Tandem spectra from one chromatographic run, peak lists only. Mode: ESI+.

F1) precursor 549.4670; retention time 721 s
    485.4274: 100
    182.0830: 84
    265.1223: 84
    95.0885: 78
    390.3103: 78
    464.1623: 76
    481.2924: 75
    223.1825: 73
    506.2054: 73
    200.1304: 65

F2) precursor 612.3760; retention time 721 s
    597.4393: 100
    583.3970: 83
    248.1883: 64
    175.1347: 60
    369.2369: 60
    142.0503: 56
    82.0702: 51
    288.0458: 49
    302.1564: 47
    481.8858: 42

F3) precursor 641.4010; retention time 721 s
    91.0612: 100
    413.2344: 64
    226.8768: 61
    367.1907: 61
    595.3556: 61
    439.2736: 57
    289.2045: 48
    313.2739: 48
    605.4072: 44
    142.0396: 43

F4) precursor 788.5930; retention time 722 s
    173.1527: 100
    159.1397: 47
    788.5972: 42
    115.1135: 41
    231.2057: 38
    483.3723: 38
    529.2629: 35
    463.3560: 33
    512.2130: 29
    419.2358: 28

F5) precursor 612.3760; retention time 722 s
    612.3741: 100
    583.3962: 29
    105.0656: 25
    161.0704: 19
    329.2119: 18
    257.2479: 17
    300.1624: 13
    467.4109: 12
    147.1015: 12
    333.8501: 12

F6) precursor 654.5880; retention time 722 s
    297.2790: 100
    269.2545: 93
    283.2660: 73
    311.2961: 25
    283.2775: 18
    311.3159: 14
    297.2991: 14
    368.2359: 13
    103.0769: 12
    255.2303: 11

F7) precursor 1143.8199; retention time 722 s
    826.1066: 100
    1072.4834: 80
    824.7700: 67
    873.2097: 64
    1081.2761: 54
    737.4764: 46
    958.4305: 44
    197.0777: 41
    1051.9451: 41
    712.4120: 39

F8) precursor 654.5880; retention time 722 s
    654.5974: 100
    283.2678: 38
    297.2887: 20
    269.2465: 17
    283.2548: 12
    269.2611: 11
    311.2911: 9
    297.2747: 8
    226.1936: 6
    284.2739: 6

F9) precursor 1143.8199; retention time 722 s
    1005.7355: 100
    175.1310: 87
    1062.8964: 69
    630.3138: 56
    1031.5466: 51
    942.3990: 47
    493.3953: 44
    660.4532: 44
    773.2400: 44
    829.5482: 44

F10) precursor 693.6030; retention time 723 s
    309.2763: 100
    552.5046: 48
    309.2918: 43
    310.2950: 38
    310.2755: 34
    425.1801: 27
    171.1195: 26
    139.1194: 26
    251.1725: 23
    397.3472: 22

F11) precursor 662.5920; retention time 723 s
    309.2785: 100
    310.2863: 10
    523.4683: 7
    93.0751: 3
    523.4943: 2

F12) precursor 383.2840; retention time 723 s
    383.2872: 100
    138.0303: 73
    135.1269: 70
    79.0200: 69
    95.0829: 66
    246.1438: 54
    165.0616: 53
    338.3028: 53
    309.1913: 52
    122.0388: 50

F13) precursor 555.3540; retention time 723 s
    89.0656: 100
    367.2046: 60
    513.3150: 52
    193.0908: 47
    233.0806: 41
    397.2336: 41
    534.0011: 40
    301.1785: 38
    143.0643: 33
    283.1717: 30

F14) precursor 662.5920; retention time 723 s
    309.2808: 100
    310.2886: 12
    523.4700: 7
    523.4976: 7
    307.2566: 3
    311.2830: 3
    525.4941: 3

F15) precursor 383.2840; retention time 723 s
    193.0908: 100
    302.0878: 61
    125.0212: 46
    139.0463: 46
    301.0805: 44
    172.1199: 39
    135.1215: 37
    251.1251: 37
    316.1274: 35
    239.1275: 34

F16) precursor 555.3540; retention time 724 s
    555.3544: 100
    527.6818: 43
    89.0593: 34
    259.1421: 34
    133.0877: 32
    538.3696: 32
    356.0731: 27
    282.2495: 24
    392.1002: 23
    471.2028: 23

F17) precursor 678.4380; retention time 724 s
    251.0829: 100
    235.1748: 95
    259.1283: 95
    157.1281: 92
    534.4496: 92
    575.2703: 92
    645.0353: 82
    485.3820: 71
    636.1169: 71
    263.1267: 66

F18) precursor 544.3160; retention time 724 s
    392.4735: 100
    463.1878: 82
    277.1440: 69
    327.2383: 66
    292.1957: 60
    501.2762: 48
    301.2249: 47
    483.4420: 45
    526.4049: 45
    132.1039: 39

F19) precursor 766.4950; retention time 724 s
    766.4908: 100
    649.2185: 13
    255.1289: 10
    720.4498: 10
    391.9322: 10
    497.0573: 9
    397.1170: 9
    738.9810: 8
    141.0887: 8
    253.1221: 7

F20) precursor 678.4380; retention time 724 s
    451.3251: 100
    592.9046: 92
    220.8776: 75
    400.8752: 60
    96.0900: 50
    535.3232: 47
    203.0291: 45
    425.6844: 45
    537.4799: 43
    597.6849: 43

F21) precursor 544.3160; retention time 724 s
    500.3779: 100
    513.6121: 88
    441.7694: 82
    463.1821: 80
    137.0563: 66
    389.2473: 64
    526.4023: 54
    107.0304: 50
    164.9281: 50
    415.2346: 48

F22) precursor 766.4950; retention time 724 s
    766.5063: 100
    716.5125: 3
    725.4977: 3
    537.3088: 2
    708.4583: 2
    487.5728: 2
    577.4858: 2
    728.4742: 2
    573.3505: 2
    594.4286: 2

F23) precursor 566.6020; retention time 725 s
    277.1686: 100
    178.1131: 90
    231.1367: 70
    327.1803: 70
    299.3647: 64
    181.1225: 45
    300.2241: 45
    452.1741: 42
    268.2808: 37
    355.0878: 37

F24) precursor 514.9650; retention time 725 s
    109.0701: 100
    448.2074: 100
    221.2347: 80
    451.2891: 80
    475.3362: 80
    423.8981: 72
    498.3713: 67
    367.1950: 63
    347.1716: 57
    362.1967: 54

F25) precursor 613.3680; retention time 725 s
    583.8967: 100
    584.3848: 55
    569.4426: 31
    153.0878: 26
    426.2113: 24
    585.4122: 23
    507.3515: 22
    260.1518: 21
    573.4302: 21
    98.0715: 19

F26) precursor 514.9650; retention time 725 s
    349.0085: 100
    137.1460: 98
    456.3553: 85
    379.6653: 76
    426.3444: 70
    259.0926: 63
    302.9970: 57
    221.0502: 52
    475.3873: 52
    184.1416: 48

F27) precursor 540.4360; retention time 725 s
    138.0960: 100
    523.4611: 65
    156.1087: 64
    458.1685: 46
    138.0881: 46
    522.4419: 43
    439.3684: 43
    156.0983: 38
    522.4822: 36
    110.1023: 32

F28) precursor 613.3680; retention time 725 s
    377.3369: 100
    499.9813: 91
    311.3083: 64
    421.9552: 59
    415.2507: 57
    342.9004: 57
    339.1751: 50
    578.8832: 47
    374.2364: 45
    402.1075: 43

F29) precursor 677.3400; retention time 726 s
    677.3472: 100
    131.0139: 4
    593.3702: 3
    249.7676: 3
    332.1697: 2
    508.2806: 2
    631.9180: 2
    667.1358: 2
    637.3942: 2
    228.1983: 2

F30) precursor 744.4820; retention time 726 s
    716.4814: 100
    133.0862: 58
    456.0623: 47
    716.9769: 36
    736.0272: 27
    485.2409: 25
    117.0921: 20
    191.1330: 20
    582.3686: 20
    602.2352: 20

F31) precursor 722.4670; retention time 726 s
    722.4767: 100
    476.6930: 4
    502.1257: 3
    553.1520: 3
    495.3198: 3
    247.9381: 3
    262.1111: 3
    632.4213: 2
    694.9427: 2
    437.3475: 2

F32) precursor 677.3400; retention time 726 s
    495.2864: 100
    536.4911: 85
    237.1405: 79
    659.3950: 76
    658.3955: 66
    449.2328: 58
    498.3840: 58
    503.9098: 55
    370.6520: 52
    133.0855: 50

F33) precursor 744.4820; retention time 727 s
    744.4835: 100
    716.4518: 6
    603.5546: 6
    177.0994: 5
    404.1777: 5
    521.4249: 4
    517.6980: 4
    593.2720: 3
    133.0899: 3
    740.6595: 3

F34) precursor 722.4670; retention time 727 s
    722.4733: 100
    237.0333: 6
    240.1247: 6
    89.0623: 4
    663.4857: 4
    679.3704: 3
    208.1324: 3
    694.9344: 3
    694.9841: 3
    283.1876: 3

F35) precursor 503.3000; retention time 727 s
    463.1895: 100
    295.1830: 44
    192.1029: 42
    474.8087: 42
    89.0609: 38
    428.2641: 38
    453.8126: 38
    367.1895: 36
    456.3571: 35
    172.0804: 33

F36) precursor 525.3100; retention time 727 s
    413.2287: 100
    133.0878: 83
    484.3409: 77
    89.0592: 70
    485.2287: 62
    95.0919: 55
    484.3593: 54
    484.3859: 50
    177.1205: 44
    232.0714: 42

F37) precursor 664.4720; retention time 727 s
    523.4703: 100
    524.4796: 35
    254.2575: 9
    664.4763: 7
    285.8973: 4
    112.8962: 4
    621.3359: 3
    107.0959: 3
    113.1346: 3
    95.0892: 3

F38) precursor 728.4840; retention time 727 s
    728.4736: 100
    694.4543: 50
    448.2306: 34
    136.9428: 25
    641.3803: 23
    560.3176: 20
    562.3929: 20
    685.4284: 20
    695.4456: 17
    353.2722: 14

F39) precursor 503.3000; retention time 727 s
    151.1488: 100
    463.1840: 100
    369.3392: 49
    282.2847: 47
    125.0956: 44
    268.1657: 43
    173.1313: 41
    463.3575: 41
    238.1542: 40
    242.8496: 40

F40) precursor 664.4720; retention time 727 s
    523.4736: 100
    524.4698: 25
    524.4888: 24
    664.4675: 7
    254.2411: 5
    137.1398: 4
    523.3547: 3
    159.1452: 3
    407.9810: 3
    219.1352: 3

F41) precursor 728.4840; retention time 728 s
    728.4826: 100
    694.4490: 60
    694.9495: 59
    695.4547: 35
    179.9790: 23
    503.3928: 20
    166.1027: 20
    656.4238: 15
    584.8257: 14
    685.4172: 12

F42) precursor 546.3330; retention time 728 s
    413.2603: 100
    465.1886: 64
    501.1455: 49
    429.6999: 42
    401.3265: 32
    502.1467: 31
    500.4057: 30
    285.1661: 27
    388.0953: 27
    380.3535: 26

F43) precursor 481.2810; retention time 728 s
    481.2830: 100
    441.3131: 94
    440.2230: 84
    198.1213: 72
    370.1681: 72
    441.2956: 63
    323.2469: 54
    452.3051: 54
    198.1514: 47
    399.2000: 47

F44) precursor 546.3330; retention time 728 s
    273.2327: 100
    120.0445: 85
    267.0996: 76
    530.9814: 76
    317.2123: 70
    162.9381: 67
    135.1177: 65
    133.0844: 64
    206.1565: 64
    325.1934: 64

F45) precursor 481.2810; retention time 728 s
    441.3038: 100
    283.2248: 41
    283.1708: 41
    320.1591: 41
    156.0624: 37
    133.0826: 35
    256.1169: 32
    177.1114: 24
    156.0576: 23
    465.3817: 23

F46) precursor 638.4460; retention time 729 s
    301.1125: 100
    133.0906: 92
    283.2626: 90
    573.6952: 80
    485.3753: 78
    634.1620: 78
    343.2416: 76
    454.7504: 68
    144.1444: 63
    374.9805: 63

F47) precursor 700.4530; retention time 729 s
    672.4341: 100
    683.5503: 30
    672.9461: 25
    650.9236: 16
    117.0874: 15
    216.1192: 11
    562.8785: 11
    592.3845: 11
    326.2326: 10
    314.3146: 10

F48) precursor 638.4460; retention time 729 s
    89.0688: 100
    361.2478: 92
    231.1718: 71
    377.2185: 71
    151.1028: 69
    144.0750: 66
    597.3821: 62
    301.1935: 54
    166.0827: 52
    570.2227: 52

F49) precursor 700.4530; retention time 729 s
    700.4633: 100
    672.4261: 6
    650.4246: 2
    672.9279: 2
    659.6350: 2
    672.4653: 2
    247.1996: 2
    628.9186: 1
    673.4504: 1
    558.3463: 1

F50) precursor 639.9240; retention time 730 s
    606.3864: 100
    551.5045: 99
    360.8685: 64
    622.5514: 36
    606.9129: 25
    551.4858: 24
    166.0923: 23
    480.8243: 22
    552.5129: 21
    606.8809: 20

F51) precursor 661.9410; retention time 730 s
    628.9084: 100
    628.3966: 73
    629.4348: 53
    309.2784: 33
    628.4175: 16
    638.9572: 14
    89.0622: 12
    146.0658: 12
    645.3888: 10
    147.1247: 10

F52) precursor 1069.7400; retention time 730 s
    1024.7799: 100
    379.3002: 77
    953.8950: 64
    698.9950: 62
    989.5477: 59
    658.9144: 54
    1039.1355: 54
    580.8265: 51
    606.9075: 51
    615.3683: 51

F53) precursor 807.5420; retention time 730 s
    807.5486: 100
    695.4213: 4
    269.1401: 4
    199.0688: 3
    584.3929: 3
    776.4401: 2
    750.4633: 2
    571.4964: 2
    233.1903: 2
    763.1045: 2

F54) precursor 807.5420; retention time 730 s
    807.5367: 100
    583.3882: 16
    584.3901: 8
    443.2370: 8
    574.3890: 7
    772.9531: 7
    481.2586: 6
    647.9622: 6
    429.2467: 6
    666.0650: 5

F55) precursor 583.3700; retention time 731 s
    583.3910: 100
    582.8818: 1

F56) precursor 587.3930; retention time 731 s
    175.1529: 100
    302.0725: 63
    125.1440: 60
    293.2427: 59
    477.2804: 56
    490.3605: 56
    225.1248: 45
    234.0720: 37
    546.3448: 33
    556.9606: 33

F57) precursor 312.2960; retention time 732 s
    256.2629: 100
    257.2692: 24
    88.0768: 8
    97.1063: 7
    170.1059: 6
    102.0908: 6
    116.1103: 6
    113.1011: 4
    144.1313: 3
    159.1445: 3

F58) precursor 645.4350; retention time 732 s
    92.0772: 100
    585.3756: 92
    585.4633: 81
    589.2096: 70
    259.2077: 64
    589.3899: 64
    278.1039: 62
    300.1566: 55
    505.4010: 53
    85.0648: 51

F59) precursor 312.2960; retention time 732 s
    256.2655: 100
    257.2647: 6
    102.0921: 6
    257.2796: 5
    88.0763: 5
    130.1172: 5
    312.2975: 4
    102.0869: 3
    130.1310: 3
    119.0904: 3

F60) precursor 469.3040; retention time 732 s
    88.0938: 100
    368.1462: 75
    299.2859: 63
    181.1185: 49
    294.0754: 49
    329.1688: 49
    411.2115: 49
    428.3257: 49
    160.1102: 47
    114.1293: 45

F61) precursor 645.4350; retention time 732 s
    645.4285: 100
    628.5056: 32
    409.2981: 21
    237.0870: 19
    604.3568: 17
    626.0689: 16
    474.2403: 14
    622.8457: 14
    105.0732: 11
    117.0928: 11

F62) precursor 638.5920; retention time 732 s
    311.2961: 100
    283.2651: 100
    284.2669: 21
    328.3340: 7
    312.3051: 7
    327.1361: 6
    193.0911: 6
    426.3237: 6
    471.3060: 6
    312.2922: 6

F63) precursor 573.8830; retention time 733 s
    530.4476: 100
    290.9323: 94
    121.1103: 92
    307.0837: 91
    315.1967: 68
    289.1689: 60
    340.1946: 60
    349.2870: 58
    195.1038: 55
    179.0860: 53

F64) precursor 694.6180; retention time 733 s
    311.2947: 100
    309.2784: 76
    309.2939: 38
    312.2986: 31
    324.3282: 17
    310.2790: 9
    597.4989: 9
    672.4874: 8
    648.3769: 8
    309.2574: 8

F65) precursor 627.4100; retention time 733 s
    627.4063: 100
    585.4169: 51
    415.2546: 39
    380.2274: 31
    585.3752: 30
    541.3682: 26
    392.1617: 26
    397.3389: 25
    242.1608: 24
    461.2993: 22

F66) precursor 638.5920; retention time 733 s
    283.2630: 100
    311.2944: 73
    284.2665: 24
    171.1388: 8
    527.3533: 5
    327.1405: 5
    141.1116: 5
    593.3602: 5
    596.3851: 5
    313.2036: 5

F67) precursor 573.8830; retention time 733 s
    540.3567: 100
    540.8620: 97
    541.3610: 27
    191.1310: 19
    546.3601: 18
    254.8954: 17
    540.8405: 15
    288.0856: 14
    300.1596: 14
    97.0646: 13

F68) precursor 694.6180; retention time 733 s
    311.2964: 100
    309.2776: 38
    309.2896: 33
    310.2877: 10
    677.1997: 9
    283.2709: 8
    309.2629: 7
    312.3144: 7
    175.1317: 6
    579.5112: 6

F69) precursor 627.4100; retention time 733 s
    540.3668: 100
    598.3442: 93
    569.4028: 72
    475.2279: 67
    215.1171: 65
    443.0979: 60
    473.6687: 58
    573.4382: 58
    540.3506: 53
    565.4485: 53

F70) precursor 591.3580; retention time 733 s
    562.3635: 100
    563.3754: 72
    556.3322: 69
    562.8763: 55
    171.0790: 48
    545.4006: 47
    423.2582: 43
    509.7985: 43
    336.2161: 40
    566.0157: 40

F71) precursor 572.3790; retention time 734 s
    429.3102: 100
    572.3726: 82
    95.0858: 70
    389.2601: 54
    175.0385: 51
    371.2423: 49
    371.2597: 49
    313.3148: 48
    202.1572: 46
    314.2002: 46

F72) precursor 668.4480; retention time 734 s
    283.2649: 100
    283.2522: 53
    394.8681: 42
    571.4683: 38
    202.1101: 36
    549.4810: 35
    283.2753: 34
    584.0938: 29
    300.1597: 26
    311.3007: 26

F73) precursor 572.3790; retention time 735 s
    572.3798: 100
    239.8651: 51
    117.0906: 44
    399.2795: 34
    390.2655: 30
    487.2130: 26
    389.2499: 24
    533.2090: 22
    383.2936: 21
    387.2442: 20

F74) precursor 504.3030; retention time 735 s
    124.0808: 100
    155.9645: 81
    195.1007: 75
    254.1814: 69
    378.3370: 69
    89.0636: 65
    226.9592: 65
    243.0636: 65
    455.3886: 62
    460.3434: 60

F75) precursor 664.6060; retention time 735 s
    311.2971: 100
    309.2815: 86
    523.4696: 51
    524.4794: 31
    312.2993: 19
    310.2855: 14
    250.1581: 9
    403.2456: 7
    309.3076: 6
    337.3100: 6

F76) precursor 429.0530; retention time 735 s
    389.2679: 100
    107.0845: 56
    207.0318: 56
    388.2723: 54
    193.0892: 52
    263.2564: 48
    394.1791: 48
    119.0888: 44
    301.1479: 41
    133.0652: 38

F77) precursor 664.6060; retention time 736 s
    309.2786: 100
    311.2899: 38
    523.4806: 35
    311.3054: 34
    524.4819: 19
    523.4590: 13
    524.4656: 9
    310.2806: 8
    312.3056: 4
    312.2927: 4

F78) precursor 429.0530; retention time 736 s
    388.3190: 100
    389.2656: 69
    324.3187: 59
    111.0495: 56
    261.1159: 56
    112.8965: 45
    387.2688: 44
    249.1455: 41
    283.2608: 39
    95.0876: 37

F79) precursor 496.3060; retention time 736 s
    147.1174: 100
    287.1586: 100
    133.0822: 94
    303.0285: 91
    335.2367: 91
    89.0545: 79
    293.1345: 76
    251.1309: 73
    257.1336: 73
    423.0811: 73

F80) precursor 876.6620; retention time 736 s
    876.6652: 100
    859.6376: 16
    177.1133: 14
    734.4711: 10
    357.3495: 8
    792.4371: 7
    178.1298: 7
    860.6377: 6
    133.0921: 4
    313.2732: 4

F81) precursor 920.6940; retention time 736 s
    920.6970: 100
    903.7059: 17
    177.1103: 13
    265.1659: 11
    397.2407: 11
    635.7703: 11
    471.2560: 10
    747.8064: 10
    133.0834: 10
    904.6696: 10

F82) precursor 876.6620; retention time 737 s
    876.6646: 100
    859.6501: 20
    133.0849: 15
    177.1139: 10
    860.6515: 8
    89.0573: 8
    635.4344: 7
    860.6057: 6
    577.9120: 6
    649.1366: 4

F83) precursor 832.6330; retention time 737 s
    832.6434: 100
    815.6177: 20
    816.6174: 13
    177.1100: 11
    133.0839: 9
    133.0912: 9
    815.5806: 7
    89.0598: 7
    591.3604: 6
    735.4613: 5

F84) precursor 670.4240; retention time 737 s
    670.4286: 100
    572.4896: 6
    519.2846: 6
    489.2913: 4
    260.0897: 3
    661.4299: 3
    365.0888: 3
    417.1555: 3
    573.4748: 3
    646.0894: 3

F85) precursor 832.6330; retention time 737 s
    832.6332: 100
    816.6143: 17
    815.6005: 15
    133.0855: 14
    177.1162: 9
    353.2207: 7
    221.1307: 7
    89.0649: 6
    357.3330: 6
    97.1063: 5

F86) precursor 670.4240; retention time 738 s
    670.4338: 100
    653.5781: 3
    572.4719: 2
    538.3477: 2
    502.2768: 2
    625.5211: 2
    397.2091: 1
    634.4331: 1
    635.4197: 1
    332.0661: 1

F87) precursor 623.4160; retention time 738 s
    233.1776: 100
    563.4365: 77
    491.4160: 71
    335.2318: 67
    519.4118: 58
    233.9187: 56
    556.4014: 54
    569.2642: 54
    347.2991: 50
    223.1244: 48

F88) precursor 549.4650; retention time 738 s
    109.1018: 100
    95.0851: 84
    123.1177: 74
    135.1224: 67
    237.2230: 57
    83.0887: 53
    81.0709: 51
    135.1143: 44
    149.1341: 41
    239.2386: 37

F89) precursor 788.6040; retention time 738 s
    788.6089: 100
    133.0900: 28
    177.1090: 17
    533.4442: 17
    771.5978: 17
    772.5838: 16
    89.0605: 14
    133.0825: 13
    357.3366: 13
    771.5732: 13

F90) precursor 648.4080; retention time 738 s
    413.2422: 100
    140.0677: 93
    585.4294: 70
    152.0912: 69
    612.4060: 65
    240.2845: 64
    630.4515: 60
    612.9106: 50
    612.9258: 45
    382.3730: 41

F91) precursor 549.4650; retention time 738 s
    81.0703: 100
    237.2224: 100
    95.0839: 90
    239.2359: 83
    109.1000: 69
    111.1141: 47
    516.8477: 46
    93.0715: 38
    111.0827: 34
    111.1213: 34

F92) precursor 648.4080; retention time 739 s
    175.0336: 100
    623.6729: 91
    586.4990: 87
    620.3613: 73
    613.9116: 67
    630.3352: 67
    605.3666: 64
    196.0697: 60
    290.3026: 56
    539.3991: 56

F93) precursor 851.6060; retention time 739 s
    851.6084: 100
    734.4781: 2
    519.5574: 2
    830.5524: 2
    524.8280: 1
    682.3039: 1
    783.4817: 1
    446.1213: 1
    677.4598: 1
    735.4412: 1

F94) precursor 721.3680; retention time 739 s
    661.0778: 100
    309.2961: 62
    184.0829: 60
    466.5082: 58
    547.2578: 58
    637.2921: 50
    139.9205: 46
    242.1413: 46
    247.2041: 46
    679.4764: 46

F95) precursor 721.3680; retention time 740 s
    333.2383: 100
    642.5523: 88
    519.1485: 84
    534.5826: 84
    661.4724: 80
    678.9583: 80
    168.9664: 74
    208.1008: 68
    570.9799: 68
    596.3475: 66

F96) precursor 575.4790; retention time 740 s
    575.4871: 100
    317.2271: 37
    377.3608: 26
    136.1278: 25
    530.3582: 24
    135.1140: 21
    301.0861: 21
    244.1104: 19
    133.1047: 17
    237.2200: 17

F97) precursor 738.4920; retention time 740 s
    164.0088: 100
    597.4937: 84
    695.4933: 67
    598.4899: 50
    695.4634: 45
    696.4821: 36
    696.4631: 30
    575.5056: 25
    649.5199: 24
    461.1753: 20

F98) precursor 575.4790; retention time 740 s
    219.2263: 100
    93.0709: 71
    247.2468: 69
    552.6901: 54
    505.7555: 53
    175.0385: 50
    437.8611: 44
    297.0682: 42
    121.1078: 38
    204.1145: 38

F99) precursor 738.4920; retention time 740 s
    164.0100: 100
    597.4860: 73
    696.4728: 44
    695.4664: 34
    409.1322: 33
    598.4938: 31
    120.9701: 17
    596.4225: 16
    575.5048: 13
    576.4964: 12

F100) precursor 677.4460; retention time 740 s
    537.4836: 100
    166.0921: 70
    564.2542: 70
    560.1548: 65
    97.1064: 53
    648.9403: 53
    664.3158: 53
    336.1890: 51
    546.3696: 51
    636.4089: 48

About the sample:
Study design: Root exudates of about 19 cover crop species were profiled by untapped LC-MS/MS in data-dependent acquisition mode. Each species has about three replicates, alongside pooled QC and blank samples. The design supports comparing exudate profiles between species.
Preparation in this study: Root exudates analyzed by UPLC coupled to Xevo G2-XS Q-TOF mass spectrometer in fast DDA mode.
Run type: pooled QC
Project: CoverCrop RootExudates LCMS/MS DDA
